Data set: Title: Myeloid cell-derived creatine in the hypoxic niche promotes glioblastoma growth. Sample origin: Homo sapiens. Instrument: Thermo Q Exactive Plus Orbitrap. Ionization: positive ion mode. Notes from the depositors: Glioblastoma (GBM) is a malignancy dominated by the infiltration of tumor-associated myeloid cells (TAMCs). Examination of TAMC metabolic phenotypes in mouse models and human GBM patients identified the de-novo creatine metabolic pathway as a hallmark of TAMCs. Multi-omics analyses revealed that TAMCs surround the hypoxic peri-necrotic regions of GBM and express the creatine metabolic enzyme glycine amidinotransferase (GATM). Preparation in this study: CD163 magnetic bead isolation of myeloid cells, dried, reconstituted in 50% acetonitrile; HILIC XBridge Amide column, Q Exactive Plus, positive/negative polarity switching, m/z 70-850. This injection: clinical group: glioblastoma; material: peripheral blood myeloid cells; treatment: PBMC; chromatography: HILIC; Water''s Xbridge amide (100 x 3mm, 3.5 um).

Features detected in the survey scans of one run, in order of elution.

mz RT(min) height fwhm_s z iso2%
287.2443 3.45 2.1e4 8 - -
192.1593 3.45 2.0e4 9 - -
820.6192 3.48 2.9e5 8 1 -
790.5723 3.48 1.5e5 8 1 -
419.1699 3.48 9.4e4 8 - -
140.0818 3.48 1.8e4 19 - -
92.0368 3.48 1.7e4 32 - -
846.5379 3.51 2.0e5 8 - -
868.6493 3.51 1.2e5 9 - -
89.8419 3.51 1.1e5 6 - -
848.5533 3.51 1.0e5 8 - -
774.5416 3.51 9.6e4 8 - -
778.5715 3.51 6.2e4 7 - -
62.0602 3.51 3.2e4 21 - -
240.1441 3.51 2.3e4 30 - -
820.5238 3.54 3.7e5 9 1 -
750.5412 3.54 2.9e5 9 1 -
804.5530 3.54 2.6e5 7 1 -
748.5257 3.54 2.2e5 7 1 -
86.9513 3.54 2.0e5 9 - -
752.5563 3.54 1.9e5 9 1 -
86.9498 3.54 1.1e5 9 - -
826.6420 3.54 1.1e5 7 - -
284.2374 3.54 6.9e4 7 - -
780.5871 3.54 3.7e4 11 - -
114.0550 3.54 3.1e4 36 - -
182.0923 3.54 1.9e4 21 - -
822.5395 3.57 3.9e5 7 1 -
842.6353 3.57 3.7e5 7 - -
466.1753 3.57 3.1e5 7 - -
231.0993 3.57 2.6e5 7 - -
744.5886 3.57 2.5e5 9 1 -
746.6043 3.57 2.2e5 9 1 -
193.1434 3.57 1.9e5 7 - -
824.5538 3.57 1.8e5 7 1 -
210.1699 3.57 1.8e5 7 - -
844.6500 3.57 1.7e5 7 - -
215.1253 3.57 1.3e5 9 - -
772.5817 3.57 1.1e5 7 - -
87.2867 3.57 9.8e4 7 - -
792.5515 3.57 8.9e4 7 - -
87.3991 3.57 7.4e4 7 - -
742.5728 3.57 5.9e4 7 - -
100.0869 3.57 5.2e4 40 - -
87.2853 3.57 4.4e4 7 - -
79.0416 3.57 3.5e4 26 - -
111.0916 3.57 1.9e4 34 - -
796.5233 3.60 3.5e5 7 - -
754.5357 3.60 1.9e5 7 - -
198.0526 3.60 1.9e5 7 - -
84.2845 3.60 1.9e5 7 - -
766.5353 3.60 1.4e5 7 - -
764.5218 3.60 1.4e5 7 - -
174.1488 3.60 1.1e5 6 - -
84.2831 3.60 9.5e4 7 - -
82.0417 3.60 6.0e4 23 - -
330.3366 3.60 5.7e4 7 - -
245.1149 3.60 3.3e4 29 - -
217.1047 3.60 2.3e4 25 - -
730.5373 3.64 3.0e5 8 - -
744.5520 3.64 1.6e5 8 - -
746.5676 3.64 1.3e5 8 1 -
83.0686 3.64 2.1e4 34 - -
156.1382 3.67 3.8e5 8 - -
810.5647 3.67 5.2e4 16 - -
80.0324 3.67 2.4e4 15 - -
421.3167 3.67 2.1e4 15 - -
318.3002 3.67 1.9e4 8 - -
242.0529 3.70 4.8e4 10 - -
172.8516 3.70 3.4e4 13 - -
170.0923 3.70 3.2e4 15 - -
419.3153 3.70 3.1e4 63 - -
224.0877 3.70 2.9e4 21 - -
147.0763 3.70 2.7e4 14 - -
444.3315 3.70 1.8e4 12 - -
336.3137 3.73 2.6e5 6 - -
405.0530 3.73 7.7e4 14 - -
236.9153 3.73 3.8e4 17 - -
314.3055 3.73 3.0e4 10 - -
138.0913 3.73 2.8e4 12 - -
260.7609 3.73 2.7e4 15 - -
226.0478 3.73 2.5e4 21 - -
143.0814 3.73 2.4e4 11 - -
135.0790 3.73 1.9e4 15 - -
83.0334 3.73 1.8e4 13 - -
103.0866 3.73 1.7e4 15 - -
836.5405 3.77 7.3e4 8 - -
447.3461 3.77 3.5e4 14 - -
244.7867 3.77 3.3e4 15 - -
188.8257 3.77 3.1e4 19 - -
137.9436 3.77 3.0e4 31 - -
83.0645 3.77 3.0e4 13 - -
106.0522 3.77 2.7e4 10 - -
102.0913 3.77 2.7e4 13 - -
449.3486 3.77 2.1e4 15 - -
308.2825 3.80 2.2e5 12 - -
357.3262 3.80 1.3e5 10 - -
812.5403 3.80 7.1e4 13 - -
310.2797 3.80 7.0e4 10 - -
463.4752 3.80 6.3e4 8 - -
480.4047 3.80 4.9e4 13 - -
214.2616 3.80 4.8e4 10 - -
214.2443 3.80 4.4e4 10 - -
839.5582 3.80 2.8e4 10 - -
137.9483 3.80 2.3e4 15 - -
137.0709 3.80 2.0e4 14 - -
213.9343 3.80 1.7e4 10 - -
126.0662 3.80 1.6e4 15 - -
104.9923 3.83 2.9e5 8 - -
589.5048 3.83 2.8e5 12 1 -
202.9692 3.83 2.3e5 21 - -
234.9171 3.83 1.5e5 29 - -
284.9723 3.83 1.1e5 8 - -
300.9462 3.83 7.2e4 8 - -
268.9984 3.83 6.8e4 15 - -
246.2369 3.83 3.8e4 31 - -
246.7840 3.83 3.4e4 11 - -
427.3890 3.83 2.9e4 8 - -
272.2586 3.83 2.8e4 12 - -
96.0574 3.83 2.1e4 10 - -
111.0552 3.83 2.0e4 10 - -
152.0817 3.83 1.9e4 13 - -
69.0448 3.83 1.9e4 15 - -
233.0787 3.86 3.8e4 17 - -
89.0709 3.86 2.8e4 31 - -
172.1524 3.86 2.2e4 15 - -
115.0632 3.86 2.2e4 8 - -
98.0713 3.86 2.0e4 17 - -
288.3008 3.93 3.0e5 8 - -
437.0431 3.93 1.9e5 6 - -
272.2950 3.93 1.3e5 6 - -
130.0862 3.93 1.3e5 57 - -
86.0236 3.93 3.6e4 156 - -
128.0818 3.93 2.5e4 19 - -
374.3624 3.93 2.3e4 25 - -
736.4315 3.96 3.2e5 6 - -
740.4631 3.96 2.3e5 6 - -
399.2458 3.96 1.8e5 8 - -
801.3861 3.96 1.7e5 6 1 -
421.2592 3.96 1.4e5 6 - -
214.1415 3.96 8.2e4 10 - -
824.4836 3.96 5.9e4 8 - -
158.1175 3.96 5.4e4 29 - -
287.2442 3.96 3.1e4 29 - -
185.0921 3.96 3.0e4 38 - -
604.3538 3.99 4.1e5 8 1 -
648.3797 3.99 4.1e5 8 1 -
581.2565 3.99 3.9e5 10 1 -
692.4050 3.99 3.6e5 8 - -
757.3600 3.99 2.2e5 8 - -
140.0015 3.99 1.1e5 27 - -
437.2356 3.99 1.0e5 8 - -
482.3238 3.99 6.5e4 8 - -
166.0516 3.99 5.6e4 12 - -
216.1706 3.99 3.2e4 54 - -
139.0866 3.99 3.2e4 75 - -
106.0522 3.99 2.8e4 31 - -
151.0865 3.99 2.2e4 27 - -
167.0814 3.99 2.1e4 15 - -
181.0971 3.99 2.0e4 38 - -
537.2310 4.02 3.8e5 12 1 -
560.3279 4.02 3.6e5 10 1 49
516.3015 4.02 3.3e5 12 1 -
349.1830 4.02 2.0e5 11 - -
393.2094 4.02 1.5e5 8 - -
521.2571 4.02 1.4e5 10 - -
529.4000 4.02 1.4e5 8 - -
565.2823 4.02 1.2e5 8 - -
609.3081 4.02 7.8e4 10 - -
518.3238 4.02 6.5e4 8 - -
601.3542 4.02 3.7e4 10 - -
385.2537 4.02 3.5e4 10 - -
263.0318 4.02 3.3e4 29 - -
305.1569 4.05 3.5e5 13 1 -
493.2045 4.05 2.1e5 13 - -
472.2751 4.05 1.8e5 11 - -
123.9407 4.05 1.2e5 19 - -
180.1091 4.05 1.2e5 15 - -
283.1751 4.05 8.8e4 11 - -
225.0295 4.05 8.4e4 13 - -
141.9128 4.05 8.2e4 13 - -
513.3017 4.05 7.3e4 11 - -
477.2305 4.05 6.8e4 13 - -
557.3270 4.05 5.3e4 8 - -
494.3238 4.05 4.7e4 10 - -
184.0029 4.05 4.7e4 13 - -
341.8175 4.05 4.6e4 10 - -
433.2041 4.05 3.5e4 14 - -
272.1857 4.09 1.5e5 13 - -
240.8662 4.09 9.9e4 13 - -
224.8922 4.09 8.6e4 13 - -
449.1782 4.09 7.7e4 37 - -
341.2278 4.09 5.8e4 11 - -
469.2755 4.09 5.4e4 13 - -
325.8436 4.09 4.9e4 10 - -
314.7986 4.09 3.9e4 15 - -
164.9673 4.09 3.5e4 11 - -
242.8643 4.09 3.0e4 11 - -
282.8508 4.09 2.5e4 10 - -
210.1336 4.09 2.5e4 37 - -
426.7951 4.09 1.9e4 8 - -
256.1754 4.12 3.3e5 27 1 -
297.2019 4.12 1.4e5 21 - -
768.5351 4.12 1.3e5 8 1 -
789.4654 4.12 1.1e5 8 1 -
302.2438 4.12 3.5e4 11 - -
125.0903 4.12 2.2e4 42 - -
449.3485 4.12 2.2e4 25 - -
786.5964 4.12 1.7e4 19 - -
261.1309 4.15 3.6e5 21 1 -
86.0964 4.15 1.5e5 234 - -
428.2488 4.15 5.9e4 38 - -
213.8472 4.15 4.9e4 19 - -
244.1906 4.15 3.5e4 17 - -
405.2099 4.15 3.3e4 25 - -
316.7959 4.15 2.9e4 11 - -
372.7570 4.15 2.6e4 14 - -
126.0661 4.15 2.4e4 42 - -
83.0806 4.15 2.3e4 69 - -
199.0011 4.15 2.2e4 29 - -
298.1859 4.15 1.7e4 16 - -
199.8706 4.15 1.5e4 21 - -
195.1227 4.18 3.5e5 25 - -
117.1134 4.18 2.9e5 17 1 -
239.1489 4.18 2.1e5 25 1 -
212.1492 4.18 1.6e5 25 - -
253.1758 4.18 1.2e5 21 - -
197.8732 4.18 5.2e4 19 - -
271.8059 4.18 2.9e4 15 - -
466.2924 4.18 2.4e4 17 - -
180.9873 4.18 2.3e4 21 - -
183.1128 4.18 2.1e4 54 - -
155.0816 4.18 1.7e4 25 - -
226.0478 4.18 1.7e4 19 - -
181.8993 4.18 1.6e4 9 - -
167.1178 4.18 1.6e4 8 - -
138.0548 4.18 1.3e4 12 - -
167.0895 4.18 1.2e4 25 - -
124.0869 4.21 2.3e5 54 - -
347.7354 4.21 2.7e4 14 - -
141.1022 4.21 2.6e4 44 - -
167.0815 4.21 2.5e4 10 - -
179.0637 4.21 2.0e4 15 - -
273.8033 4.21 1.9e4 14 - -
73.0760 4.21 1.9e4 14 - -
110.0600 4.21 1.8e4 59 - -
166.0545 4.21 1.6e4 27 - -
83.0576 4.25 1.1e5 10 - -
287.7796 4.25 2.2e4 12 - -
384.2225 4.25 2.1e4 33 - -
213.9343 4.25 1.9e4 37 - -
437.0430 4.28 4.3e4 8 - -
289.7770 4.28 1.9e4 18 - -
83.0871 4.28 1.9e4 159 - -
217.1046 4.31 2.9e5 23 1 -
117.1134 4.31 2.4e5 48 - -
703.5737 4.31 1.5e5 8 - -
140.0015 4.31 8.5e4 71 - -
646.3996 4.31 4.4e4 16 - -
196.1260 4.31 3.5e4 16 - -
206.1386 4.31 2.5e4 18 - -
160.9013 4.31 2.2e4 27 - -
799.4053 4.31 2.2e4 8 - -
227.1753 4.31 1.9e4 12 - -
167.0928 4.31 1.5e4 50 - -
207.0793 4.31 1.1e4 16 - -
200.2372 4.34 1.5e5 10 - -
623.3030 4.34 8.7e4 12 1 -
579.2772 4.34 8.4e4 17 1 -
602.3742 4.34 4.5e4 19 1 -
790.5564 4.34 4.2e4 8 - -
755.3797 4.34 4.1e4 10 - -
285.2284 4.34 3.7e4 27 - -
711.3540 4.34 3.5e4 12 - -
79.9919 4.34 2.4e4 48 - -
425.2493 4.34 2.1e4 33 - -
734.4506 4.34 2.0e4 12 - -
450.1819 4.34 2.0e4 19 - -
138.0661 4.34 1.4e4 17 - -
223.0528 4.34 1.3e4 16 - -
535.2515 4.37 7.9e4 29 1 -
514.3222 4.37 7.0e4 15 - -
558.3479 4.37 6.9e4 14 - -
667.3294 4.37 4.7e4 16 - -
236.9152 4.37 3.1e4 152 - -
565.3617 4.37 2.8e4 13 - -
690.4253 4.37 2.3e4 14 - -
89.0705 4.37 2.3e4 27 - -
68.0496 4.37 2.1e4 116 - -
378.6750 4.37 2.0e4 46 - -
68.0451 4.37 2.0e4 104 - -
196.9613 4.37 1.8e4 39 - -
78.9556 4.37 1.6e4 12 - -
491.2252 4.41 7.3e4 17 - -
208.1543 4.41 7.2e4 21 - -
196.1179 4.41 1.8e4 10 - -
174.1124 4.41 1.8e4 33 - -
112.8957 4.44 3.8e5 12 - -
189.0522 4.44 2.2e5 19 1 10
151.0964 4.44 1.7e5 23 - -
168.1230 4.44 1.6e5 19 - -
608.3848 4.44 7.8e4 17 - -
470.2954 4.44 4.6e4 17 - -
405.1519 4.44 3.5e4 29 - -
447.1989 4.44 3.3e4 21 - -
586.2907 4.44 2.8e4 15 - -
83.0399 4.44 2.8e4 31 - -
69.0448 4.44 2.6e4 56 - -
102.0338 4.44 2.6e4 29 - -
214.1413 4.44 2.3e4 19 - -
137.0588 4.44 2.1e4 46 - -
322.7137 4.44 2.0e4 41 - -
630.3161 4.44 1.8e4 15 - -
190.8230 4.44 1.6e4 12 - -
173.0783 4.47 9.1e4 19 - -
186.8281 4.47 4.4e4 62 - -
479.3589 4.47 3.6e4 64 - -
452.2767 4.47 3.4e4 17 - -
260.7609 4.47 3.1e4 54 - -
426.2693 4.47 2.2e4 44 - -
264.7556 4.47 2.0e4 48 - -
801.3857 4.47 1.9e4 10 - -
176.8752 4.47 1.8e4 31 - -
111.0553 4.50 2.6e4 35 - -
394.6490 4.50 2.0e4 42 - -
254.1598 4.50 1.8e4 36 - -
154.8803 4.50 1.5e4 44 - -
609.3075 4.50 1.5e4 14 - -
185.1284 4.50 1.2e4 11 - -
106.0524 4.53 2.9e4 17 - -
240.1442 4.53 2.1e4 25 - -
183.1240 4.53 1.9e4 20 - -
649.3823 4.53 1.9e4 21 - -
152.1070 4.53 1.7e4 27 - -
396.6459 4.53 1.7e4 20 - -
714.3383 4.53 1.6e4 10 - -
97.0396 4.53 1.6e4 18 - -
680.4787 4.53 1.4e4 14 - -
189.1790 4.53 1.2e4 15 - -
121.0162 4.57 6.9e4 186 - -
83.0569 4.57 5.6e4 21 - -
224.0879 4.57 1.6e4 14 - -
452.6078 4.57 1.4e4 21 - -
160.0967 4.57 1.3e4 16 - -
410.6229 4.57 1.2e4 23 - -
126.0743 4.57 1.2e4 17 - -
333.0755 4.60 4.6e4 8 - -
470.5788 4.60 1.8e4 17 - -
165.1023 4.60 1.7e4 16 - -
382.2431 4.60 1.3e4 21 - -
245.1150 4.63 3.1e4 150 - -
228.8129 4.63 2.6e4 37 - -
115.0632 4.63 2.3e4 169 - -
123.9714 4.63 1.8e4 27 - -
786.5966 4.63 1.8e4 44 - -
809.5611 4.63 1.4e4 17 - -
112.8956 4.66 3.5e5 14 - -
120.0556 4.66 1.4e5 220 - -
66.0340 4.66 8.7e4 234 - -
79.0416 4.66 4.0e4 126 - -
137.1073 4.66 2.5e4 31 - -
106.0519 4.66 2.5e4 16 - -
138.0661 4.66 2.1e4 14 - -
132.0556 4.66 2.0e4 40 - -
96.0574 4.66 1.8e4 14 - -
194.8986 4.66 1.5e4 35 - -
457.3038 4.66 1.3e4 12 - -
164.0819 4.66 1.1e4 20 - -
769.5382 4.70 2.1e4 35 - -
83.0333 4.70 1.8e4 60 - -
81.0527 4.70 1.6e4 44 - -
152.0220 4.73 1.4e4 35 - -
164.0917 4.73 9.5e3 12 - -
135.0790 4.76 2.9e4 94 - -
115.0502 4.79 1.5e4 21 - -
304.2998 4.79 1.5e4 19 - -
91.0291 4.79 1.2e4 12 - -
505.4109 4.79 1.1e4 13 - -
79.9922 4.83 2.5e4 31 - -
289.7771 4.83 1.7e4 14 - -
149.0709 4.83 1.5e4 46 - -
154.0864 4.83 1.5e4 52 - -
400.3056 4.83 1.4e4 16 - -
210.8727 4.83 1.2e4 19 - -
134.1176 4.83 1.1e4 14 - -
85.0759 4.83 1.1e4 17 - -
282.9802 4.83 9.9e3 21 - -
176.0918 4.86 1.4e4 42 - -
130.1590 4.89 2.4e5 21 - -
470.5789 4.89 1.2e4 8 - -
120.9694 4.89 9.5e3 19 - -
94.0525 4.92 2.6e5 21 - -
346.3312 4.92 7.0e4 122 - -
336.6904 4.92 2.3e4 48 - -
374.3626 4.92 1.7e4 38 - -
156.0767 4.92 1.7e4 42 - -
200.0076 4.92 1.6e4 21 - -
774.4948 4.92 1.5e4 23 - -
182.1903 4.95 7.3e4 41 - -
721.5050 4.95 3.1e4 58 - -
